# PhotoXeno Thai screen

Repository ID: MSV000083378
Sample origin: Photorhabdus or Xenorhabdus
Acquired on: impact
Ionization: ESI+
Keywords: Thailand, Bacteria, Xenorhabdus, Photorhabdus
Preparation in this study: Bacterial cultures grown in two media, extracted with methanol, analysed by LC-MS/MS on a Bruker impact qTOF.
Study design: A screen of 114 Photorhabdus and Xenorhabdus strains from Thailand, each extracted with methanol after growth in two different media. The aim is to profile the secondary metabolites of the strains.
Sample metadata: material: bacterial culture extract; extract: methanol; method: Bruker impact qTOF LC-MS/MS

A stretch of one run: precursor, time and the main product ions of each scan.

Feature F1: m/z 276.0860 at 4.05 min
Dominant: 220.088, 192.093, 191.086, 170.063
Intermediate: 122.059, 212.074, 196.095, 209.107, 164.071, 136.075, 203.086, 111.043, 100.038, 230.085, 210.076, 202.079, 205.100, 255.113, 182.081, 110.059, 133.031, 104.052, 261.078, 118.053, 165.073, 129.054, 206.071, 120.081

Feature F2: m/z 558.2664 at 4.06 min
Dominant: 385.165
Intermediate: 403.173, 212.059, 285.124, 230.068, 310.135
Minor: 386.165, 128.106, 400.132, 196.094, 326.242, 114.055, 298.071, 129.104, 140.069, 356.073, 387.112, 156.078, 297.150, 382.163, 132.101, 197.074, 229.110, 355.165, 376.687, 185.167, 122.067, 231.120

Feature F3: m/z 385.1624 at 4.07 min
Dominant: 128.107, 136.973, 211.144, 191.977, 158.081
Intermediate: 133.061, 144.065, 180.050, 116.069, 260.039, 150.054, 163.124, 215.115, 329.149, 130.088, 133.085, 97.027, 154.068, 132.079, 323.142, 114.090, 132.066, 162.056, 112.075, 192.041, 271.085, 110.059, 212.063

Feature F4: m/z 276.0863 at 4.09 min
Dominant: 212.074, 170.063, 220.089, 164.071, 192.093, 122.059, 191.085
Intermediate: 110.059, 210.077, 182.082, 230.085, 203.086, 209.107, 136.075, 111.043, 100.038, 138.091, 133.031, 255.113, 192.066, 202.077, 104.052, 205.100, 129.054, 204.094, 105.069
Minor: 196.095, 184.079

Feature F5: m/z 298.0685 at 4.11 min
Dominant: 150.115, 253.137
Intermediate: 112.086, 149.106, 109.075, 104.052, 173.071, 151.086, 145.076, 95.059, 220.088, 163.123, 165.103, 120.079, 254.138
Minor: 130.065, 151.116, 128.072, 205.134, 295.166, 118.065, 239.118, 251.121, 192.091, 135.091, 182.096, 123.078, 219.075

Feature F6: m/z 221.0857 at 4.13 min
Dominant: 191.085, 175.086, 135.026, 120.080
Intermediate: 103.054, 193.097, 165.102, 160.076, 192.093, 105.068, 130.065, 147.089, 176.091, 117.056, 146.059, 137.106, 189.068, 192.063, 118.064, 112.021, 190.077, 136.076, 179.150
Minor: 124.039, 115.053, 121.083, 175.120, 165.071

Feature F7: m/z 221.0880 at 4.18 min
Dominant: 175.086, 221.091, 135.026, 191.086, 120.080
Intermediate: 192.092, 165.102, 103.054, 193.096, 203.080, 176.089, 115.053, 144.087, 146.060, 192.064, 118.065, 105.070, 129.064, 179.154, 116.057, 147.091, 117.056, 119.071, 189.069, 128.063, 134.956
Minor: 165.070, 134.061

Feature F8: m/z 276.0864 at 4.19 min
Dominant: 170.063, 164.071, 220.089, 212.074, 192.094, 122.060, 191.085
Intermediate: 136.075, 210.076, 182.081, 110.059, 111.043, 230.085, 133.031, 202.078, 138.090, 203.085, 100.038, 228.086, 129.054, 128.070, 104.051, 146.060, 120.079, 165.072, 204.093
Minor: 152.070, 99.043

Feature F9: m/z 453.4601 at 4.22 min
Dominant: 453.463
Intermediate: 310.129, 114.054, 315.203, 185.165, 201.125
Minor: 219.075, 147.112, 237.086, 213.161, 230.114, 129.102, 450.224, 146.080, 156.102, 419.184, 174.112, 187.108, 215.104, 292.115, 130.086, 378.060, 280.082, 159.075, 104.052, 261.155, 190.119, 316.207

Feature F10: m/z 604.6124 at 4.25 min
Dominant: 604.619, 185.165
Intermediate: 330.012, 132.064, 276.088, 328.134, 315.202, 213.161, 240.124, 303.022, 186.169, 560.272, 327.129, 330.239, 328.188, 335.141, 492.760, 601.261, 221.090, 487.139
Minor: 564.311, 238.087, 331.097, 193.134, 336.043, 600.273, 553.258, 167.068

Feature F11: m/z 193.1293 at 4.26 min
Dominant: 164.107
Intermediate: 150.091, 120.080, 136.111, 176.107, 163.087, 165.109
Minor: 103.053, 134.096, 106.064, 122.097, 108.080, 148.111, 122.060, 105.068, 178.122, 121.086, 136.074, 117.056, 150.128, 191.086, 132.080, 148.076, 151.124, 151.095, 124.111, 191.119, 134.059

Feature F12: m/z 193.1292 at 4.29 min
Dominant: 164.107
Intermediate: 150.091, 120.080, 136.111, 176.106, 165.109, 103.053
Minor: 163.087, 108.080, 106.065, 134.095, 122.060, 132.079, 191.086, 122.095, 130.028, 148.074, 148.111, 105.068, 150.126, 178.123, 118.064, 110.060, 151.122, 133.085, 136.075

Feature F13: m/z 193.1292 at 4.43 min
Dominant: 164.107
Intermediate: 150.091, 136.112, 165.110, 176.107
Minor: 120.080, 122.059, 108.080, 148.112, 163.087, 105.069, 106.064, 151.122, 136.075, 134.095, 148.075, 103.053, 151.094, 146.096, 133.087, 118.064, 110.060

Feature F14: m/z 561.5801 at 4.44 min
Dominant: 561.584
Intermediate: 185.165, 187.108, 213.160
Minor: 186.168, 270.127, 201.123, 401.168, 302.135, 328.188, 247.112, 314.120, 188.112, 537.908, 445.162, 129.102, 116.070, 555.910, 499.127, 214.163, 547.144

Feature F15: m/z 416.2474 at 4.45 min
Dominant: 120.080, 159.077, 230.114
Intermediate: 128.106, 166.086, 115.086, 190.119, 162.091, 156.101, 261.155, 113.070, 208.097
Minor: 121.083, 147.112, 133.086, 186.124, 142.122, 127.086, 231.117, 130.086, 260.197, 170.118, 116.070, 160.079, 167.090, 227.139, 204.135, 209.129

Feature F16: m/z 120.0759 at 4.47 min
Dominant: 103.053
Intermediate: 105.045
Minor: 102.046, 104.056, 106.047, 118.064, 95.047

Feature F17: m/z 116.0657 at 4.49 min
Dominant: 103.053
Intermediate: 105.044
Minor: 102.045, 95.048, 104.057

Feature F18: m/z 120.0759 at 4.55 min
Dominant: 103.053
Intermediate: 105.044, 104.057, 95.048
Minor: 102.046, 118.064

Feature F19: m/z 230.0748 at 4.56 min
Dominant: 138.091
Intermediate: 97.990, 123.091, 103.053, 120.081, 95.085, 214.089, 166.087, 180.103, 110.095, 184.096, 101.058, 105.069, 138.052, 95.059
Minor: 122.059, 110.998, 202.054, 169.078, 162.091, 121.065, 166.124, 109.988, 181.054, 201.139, 139.091, 183.092, 202.081

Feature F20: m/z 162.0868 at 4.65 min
Dominant: 120.080, 103.053
Intermediate: 105.043
Minor: 121.083, 104.057, 110.096

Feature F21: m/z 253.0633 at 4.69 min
Dominant: 211.123, 139.086, 183.092, 161.107, 147.091
Intermediate: 235.107, 207.113, 110.060, 133.076, 154.066, 175.086, 104.052, 155.072
Minor: 191.118, 165.066, 148.096, 239.119, 145.076, 217.097, 165.102, 153.019, 162.112, 108.080, 120.081, 111.091, 189.102, 132.068, 133.032

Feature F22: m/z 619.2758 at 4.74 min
Dominant: 366.201
Intermediate: 596.685, 268.166, 596.352, 619.282, 173.092, 597.019, 145.096, 367.202, 169.099, 344.218
Minor: 187.107, 597.359, 187.141, 486.102, 617.277, 216.132, 269.166, 613.268, 613.612, 331.142, 337.170, 116.070, 255.170, 302.094, 612.942, 339.203, 369.145

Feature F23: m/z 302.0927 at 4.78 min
Dominant: 255.095, 299.084
Intermediate: 213.048, 256.097, 211.124, 130.064, 214.054, 222.116, 300.086, 173.030, 182.097, 105.069, 137.021
Minor: 144.044, 283.142, 166.073, 132.066, 236.081, 240.035, 183.076, 96.080, 138.038, 215.040, 227.064, 134.096, 160.023, 223.118, 215.057

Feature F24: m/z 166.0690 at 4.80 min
Dominant: 137.023, 95.059
Intermediate: 112.086, 109.028, 136.039
Minor: 138.026, 107.012, 138.066, 152.081, 96.062, 138.102

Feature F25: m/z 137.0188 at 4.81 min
Dominant: 95.060, 109.027
Intermediate: 116.052, 120.085, 113.947, 121.027, 106.055, 110.096, 99.990, 123.087, 104.051, 118.028, 110.060, 108.014, 108.998, 129.056, 107.016, 95.094, 110.936
Minor: 97.976, 127.039, 104.980, 130.066

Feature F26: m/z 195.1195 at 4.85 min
Dominant: 149.107, 135.090, 108.080, 96.043, 164.108, 95.060, 107.048, 150.094, 136.099, 154.067
Intermediate: 163.086, 191.086, 121.075, 122.082, 151.094, 105.069, 127.054, 193.133, 135.043, 152.106, 155.061, 192.090, 120.080, 123.005, 164.090, 137.107, 132.080, 134.091

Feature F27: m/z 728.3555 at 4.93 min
Dominant: 401.238, 726.397, 197.128
Intermediate: 296.199, 621.360, 226.120, 331.159, 369.145, 728.347, 252.017, 644.290, 726.354, 705.299, 436.142, 211.145, 213.125, 308.161, 423.220, 132.061, 622.358, 402.247, 601.249, 169.134, 513.243, 195.059, 342.088, 204.098, 315.202

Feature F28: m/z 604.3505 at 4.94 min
Dominant: 133.084, 369.145, 347.111
Intermediate: 324.227, 132.065, 587.329, 99.042, 177.111, 111.044, 239.147, 243.131, 337.172, 339.135, 601.268, 409.056, 240.169, 281.115, 261.130, 104.052, 370.150, 168.102, 195.060, 227.140, 340.170, 191.155, 260.064, 424.133, 331.164

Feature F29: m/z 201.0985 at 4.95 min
Dominant: 155.060, 115.053, 190.078, 140.018, 127.054, 128.049, 98.058, 154.068, 137.024
Intermediate: 95.059, 144.045, 138.089, 167.081, 137.073, 109.027, 165.066, 155.078, 147.098, 124.111, 103.053, 137.059, 95.048, 128.104, 122.059, 178.076, 116.049, 124.967, 155.016

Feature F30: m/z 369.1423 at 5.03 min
Dominant: 367.137, 165.101, 306.161, 128.070, 256.099, 369.145, 195.063, 244.101
Intermediate: 97.026, 130.063, 154.046, 129.053, 96.080, 188.068, 255.110, 350.148, 100.020, 156.078, 307.161, 199.010, 158.097, 281.101, 132.010, 132.063, 249.086, 116.068, 161.103, 263.175

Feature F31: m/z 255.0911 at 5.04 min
Dominant: 138.054, 110.059, 194.118
Intermediate: 152.107, 111.043, 106.064, 152.070, 166.123, 129.054, 148.111
Minor: 141.139, 128.070, 212.127, 139.058, 96.043, 124.076, 112.050, 130.086, 112.075, 195.122, 111.061, 180.064, 153.109, 136.075, 155.060, 144.044, 124.113, 122.059

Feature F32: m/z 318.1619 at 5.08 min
Dominant: 318.166, 315.156
Intermediate: 315.659, 132.065, 316.111, 156.138, 298.055, 271.132, 162.973, 128.070, 212.075, 293.144, 155.081
Minor: 222.058, 281.075, 160.045, 158.980, 170.065, 272.089, 299.091, 228.107, 120.079, 237.104, 316.167, 110.070, 164.071, 230.088, 238.097

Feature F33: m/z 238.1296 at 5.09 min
Dominant: 238.133
Intermediate: 137.023, 196.086, 130.064
Minor: 157.076, 142.064, 197.095, 118.063, 192.068, 105.070, 139.085, 109.027, 169.076, 143.061, 211.126, 131.072, 106.064, 107.013, 132.043, 162.115, 117.058, 191.086, 193.133, 220.088, 109.075, 137.070, 193.071, 192.095

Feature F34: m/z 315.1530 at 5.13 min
Dominant: 133.085, 158.980, 102.068, 100.074
Intermediate: 162.974, 105.000, 192.091, 196.075, 162.091, 180.986, 257.041, 144.045, 105.068, 156.138, 174.021, 130.065, 135.092, 226.062, 256.131, 110.070, 158.061, 191.118, 208.116, 210.126, 105.032, 98.059, 110.061, 240.089

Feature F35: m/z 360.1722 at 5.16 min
Dominant: 360.176
Intermediate: 220.089, 313.118, 205.101, 357.170
Minor: 358.132, 357.666, 263.107, 358.178, 148.078, 130.062, 128.071, 221.092, 356.169, 193.095, 235.112, 252.103, 318.217, 114.054, 282.122, 312.124, 342.219, 320.167, 133.085, 155.069, 203.089, 345.193, 208.100

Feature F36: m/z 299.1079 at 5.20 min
Dominant: 151.122
Intermediate: 299.110, 213.073, 163.123, 149.106, 103.054, 150.114, 195.063, 164.130, 297.161, 207.114, 283.145, 107.048, 192.094, 208.121, 135.092, 131.049, 123.090, 144.043, 220.087, 120.080, 152.126, 214.075, 137.069
Minor: 121.075, 205.105, 255.098, 203.117

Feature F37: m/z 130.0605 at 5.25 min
Dominant: 103.053
Intermediate: 105.043, 102.045, 104.057, 101.036, 95.046
Minor: 111.946, 106.990, 117.054, 110.021, 102.987

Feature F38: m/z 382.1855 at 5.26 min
Dominant: 382.189
Intermediate: 380.215
Minor: 379.180, 379.683, 279.083, 309.178, 365.170, 262.058, 220.143, 303.099, 133.086, 264.013, 193.097, 366.152, 230.117, 201.996, 251.137, 280.086, 148.041, 263.172, 99.042, 252.123, 120.080, 211.144, 255.148, 147.114, 308.003, 97.027

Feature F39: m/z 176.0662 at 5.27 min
Dominant: 130.065
Intermediate: 103.053, 131.068

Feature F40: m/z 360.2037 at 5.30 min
Dominant: 133.085
Intermediate: 144.076, 177.112, 166.089, 122.065, 128.106, 220.089, 188.104, 203.139, 99.042, 205.100, 221.139, 337.169
Minor: 102.066, 156.100, 263.108, 124.080, 236.127, 155.070, 237.158, 249.124, 111.042, 210.114, 235.110, 281.122, 134.090, 144.042, 169.134

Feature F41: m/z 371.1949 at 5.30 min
Dominant: 116.070
Intermediate: 133.084, 128.069, 367.158, 128.108, 166.013, 170.061, 367.141, 215.139, 138.032, 162.089, 368.146, 147.112, 166.090, 253.126, 152.106, 147.038, 234.078, 140.069, 182.083, 120.081, 144.061, 174.055, 324.156, 105.068, 133.030, 281.099, 369.140

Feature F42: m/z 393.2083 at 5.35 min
Dominant: 133.085
Intermediate: 99.043, 393.211, 391.193, 111.043, 177.112, 347.167, 149.023, 144.076, 305.156, 252.128, 129.054, 349.184, 208.101, 295.164, 261.134, 186.088, 230.113, 155.070, 303.141, 122.065, 166.091, 241.136, 263.152, 197.110, 219.121
Minor: 217.105, 331.173

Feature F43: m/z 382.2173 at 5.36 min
Dominant: 133.085
Intermediate: 144.077, 122.064, 111.043, 99.043, 177.112, 155.070, 166.092, 188.104, 100.051, 131.070, 132.064, 291.102, 197.109
Minor: 175.097, 124.080, 102.066, 219.123, 134.089, 199.096, 120.080, 129.054, 140.070, 173.080, 241.136, 305.160, 221.133, 261.131

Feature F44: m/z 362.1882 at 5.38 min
Dominant: 133.086, 102.066
Intermediate: 124.080, 177.112, 155.099, 146.093
Minor: 111.071, 104.052, 273.146, 362.193, 221.138, 134.090, 220.087, 114.054, 199.125

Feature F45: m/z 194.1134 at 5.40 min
Dominant: 163.086, 164.107
Intermediate: 150.092, 191.087, 150.126, 191.118, 134.095, 98.058, 118.065, 132.044, 135.044, 135.094, 108.078, 121.086, 103.053, 124.111, 165.069, 178.123, 192.092, 96.080, 106.064, 105.069, 117.055, 120.081, 136.100, 107.047, 139.087, 101.012

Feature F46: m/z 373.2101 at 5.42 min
Dominant: 133.085, 144.076, 237.159
Intermediate: 177.112, 166.089, 139.086, 140.070, 188.103, 128.069, 124.080, 102.067, 116.070, 155.098
Minor: 235.144, 221.140, 238.163, 210.116, 175.095, 134.090, 147.112, 122.062, 373.210, 111.071, 146.093, 369.167, 216.150, 140.086, 120.079

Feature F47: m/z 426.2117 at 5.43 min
Dominant: 426.215
Minor: 423.207, 423.709, 133.086, 409.292, 99.043, 252.127, 415.222, 144.077, 274.141, 391.195, 230.114, 208.101, 256.098, 424.210, 111.042, 177.111, 367.266, 186.088, 303.139

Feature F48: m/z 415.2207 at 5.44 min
Dominant: 133.085
Intermediate: 99.043, 177.112, 111.043, 144.076, 149.023, 393.209, 129.054, 349.183, 274.140, 391.193, 208.101, 166.090, 230.113, 305.157, 155.070, 219.122, 347.169, 415.221, 371.195, 252.127
Minor: 122.064, 303.141, 353.184, 261.132, 175.097, 217.106, 241.137

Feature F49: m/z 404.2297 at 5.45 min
Dominant: 133.085
Intermediate: 122.064, 144.077, 177.112, 111.043, 99.043, 166.090, 100.050, 219.122, 155.071, 129.054, 131.069
Minor: 188.104, 175.096, 197.109, 199.096, 253.042, 173.082, 241.136, 263.147, 102.066, 124.080, 261.132, 283.174, 210.117, 221.138, 217.108, 155.098

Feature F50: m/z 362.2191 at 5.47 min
Dominant: 139.085, 133.085, 318.217, 220.089, 342.053
Intermediate: 170.060, 128.070, 239.028, 237.161, 205.134, 148.042, 136.037, 222.161, 221.092, 217.052, 203.138, 128.106, 241.042, 124.081, 177.106, 155.099, 343.056, 300.206, 154.123, 314.104, 266.151, 319.222, 171.046

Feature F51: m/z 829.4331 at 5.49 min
Dominant: 829.436
Minor: 133.086, 203.101, 213.125, 102.055, 266.040, 372.154, 114.056, 213.105, 115.085, 653.841, 277.201, 687.391, 434.021, 489.166, 493.333, 299.014, 640.360, 237.157, 253.128, 621.345, 164.118, 145.057, 156.976, 662.233, 346.211, 213.088, 253.085
